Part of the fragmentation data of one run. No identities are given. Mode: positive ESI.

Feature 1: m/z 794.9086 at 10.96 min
175.1294,100;233.1734,75;117.0872,74;157.1183,59;291.2124,56;99.0754,45;115.0713,44;159.1332,25;133.0818,25;273.1901,24.

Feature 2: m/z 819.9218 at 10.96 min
117.0871,100;233.1703,70;175.1293,55;157.1201,47;99.0766,33;291.2149,23;187.1099,23;333.1901,23;494.8344,22;337.1106,21.

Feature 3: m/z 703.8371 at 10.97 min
365.1340,100;175.1300,30;117.0873,24;233.1714,23;291.2143,16;157.1183,12;366.1397,8;186.1211,8;215.1437,8;197.1122,8.

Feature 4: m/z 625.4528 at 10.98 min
117.0874,100;175.1295,98;447.2936,96;563.3759,89;505.3301,85;389.2513,81;621.4142,72;233.1720,70;438.2875,43;157.1208,42.

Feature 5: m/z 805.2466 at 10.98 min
233.1725,100;175.1281,75;117.0856,53;157.1195,44;226.9474,33;215.1640,26;186.1181,24;291.2139,22;521.3237,21;108.0817,21.

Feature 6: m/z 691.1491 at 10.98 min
175.1280,100;233.1756,96;117.0869,71;157.1185,60;505.3311,46;115.0721,40;291.2167,38;447.2909,37;389.2508,31;621.4239,28.

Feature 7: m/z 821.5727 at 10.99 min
175.1304,100;117.0861,66;115.0705,66;157.1187,39;233.1698,35;267.1765,22;800.2011,18;554.3682,18;753.4952,18;563.3625,18.

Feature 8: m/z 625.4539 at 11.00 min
447.2910,100;505.3343,85;389.2513,79;621.4195,77;233.1733,72;175.1296,59;563.3733,54;117.0867,47;506.3330,44;186.1236,30.

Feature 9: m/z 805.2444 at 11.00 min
175.1297,100;117.0874,97;233.1738,85;157.1186,64;99.0761,35;349.2602,33;621.4247,26;115.0721,25;291.2139,24;101.0918,24.

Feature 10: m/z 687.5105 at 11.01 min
175.1295,100;233.1729,62;117.0871,49;157.1191,36;291.2183,26;137.1023,21;133.0823,20;563.3798,20;349.2546,19;679.4437,19.

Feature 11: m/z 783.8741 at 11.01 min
117.0868,100;233.1701,78;175.1312,65;157.1196,63;115.0712,57;177.1103,47;99.0752,42;445.2321,33;681.4302,32;234.1753,24.

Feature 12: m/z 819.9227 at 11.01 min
117.0863,100;233.1735,60;175.1286,52;157.1172,31;817.6987,29;407.2991,24;99.0747,24;291.2116,23;115.0717,23;159.1338,20.

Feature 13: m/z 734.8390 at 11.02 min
233.1720,100;175.1315,89;117.0879,53;447.2892,48;621.4152,40;448.2973,31;389.2473,30;157.1204,28;438.2802,26;115.0705,26.

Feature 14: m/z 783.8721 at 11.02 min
117.0867,100;175.1279,93;233.1728,87;157.1182,47;115.0712,39;99.0749,39;337.1043,35;186.1214,31;159.1349,30;215.1466,30.

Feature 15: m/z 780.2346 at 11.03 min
233.1721,100;175.1287,89;117.0871,88;157.1209,66;99.0755,52;215.1571,38;177.1144,30;101.0896,27;159.1341,26;197.1121,24.

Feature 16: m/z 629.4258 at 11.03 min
629.4289,100;447.2887,44;505.3327,38;389.2490,25;438.2868,23;621.4142,23;273.1836,17;448.2942,16;563.3741,15;622.4222,15.

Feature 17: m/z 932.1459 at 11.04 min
929.6679,100;932.1461,89;930.1660,81;929.1629,61;157.1189,36;186.1214,29;621.4177,27;244.1615,26;117.0883,22;233.1703,22.

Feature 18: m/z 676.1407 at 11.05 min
365.1337,100;337.1023,42;366.1380,11.

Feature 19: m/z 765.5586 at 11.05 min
175.1297,100;117.0869,79;157.1171,69;115.0716,53;233.1730,48;99.0760,29;226.9492,21;176.1343,20;273.2053,19;327.2007,18.

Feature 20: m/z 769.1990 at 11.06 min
175.1306,100;117.0862,88;115.0719,66;233.1741,57;157.1195,46;215.1576,31;291.2166,30;244.1647,28;767.5497,27;99.0781,26.

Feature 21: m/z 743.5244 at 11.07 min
233.1732,100;175.1295,80;447.2922,46;117.0873,45;389.2516,44;679.4570,42;621.4120,41;737.5007,40;186.1189,38;505.3356,37.

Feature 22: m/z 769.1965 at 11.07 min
175.1302,100;117.0868,83;233.1710,48;157.1175,42;291.2150,31;709.4680,30;461.2888,26;695.4489,26;430.9142,24;215.1614,24.

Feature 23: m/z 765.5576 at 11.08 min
175.1295,100;233.1703,89;157.1193,65;117.0879,55;115.0712,31;215.1647,28;195.1458,27;99.0742,26;349.2580,25;177.1077,24.

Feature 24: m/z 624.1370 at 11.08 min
447.2915,100;175.1304,83;621.4180,72;233.1716,62;389.2473,58;563.3734,54;117.0883,51;505.3337,47;157.1172,40;622.4239,32.

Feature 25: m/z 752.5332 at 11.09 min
157.1194,100;291.2131,79;175.1299,75;233.1692,51;117.0861,35;133.0810,33;115.0744,32;177.1071,27;477.3000,25;191.1228,24.

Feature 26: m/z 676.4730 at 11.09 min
365.1333,100;337.1026,46;366.1349,10;338.1052,5.

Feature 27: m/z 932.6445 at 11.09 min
929.6631,100;929.1703,86;932.6458,79;930.1649,74;215.1428,46;930.6627,34;563.3707,32;117.0858,32;186.1204,31;244.1637,30.

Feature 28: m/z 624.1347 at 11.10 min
389.2491,100;175.1294,92;447.2886,92;233.1710,84;186.1202,68;505.3326,65;621.4129,63;563.3713,61;117.0856,54;157.1177,50.

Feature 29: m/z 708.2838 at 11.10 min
365.1341,100;366.1385,21;367.1454,4.

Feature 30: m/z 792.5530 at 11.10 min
175.1293,100;233.1712,95;117.0863,78;157.1190,61;115.0696,32;453.2925,29;159.1312,28;482.3123,26;291.2126,25;234.1702,25.

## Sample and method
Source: Mus musculus
Acquired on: maXis
Sample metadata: strain: C57BL/6NHsd; material: feces
Dataset: Letrozole Treated Mice Fecal Metabolome
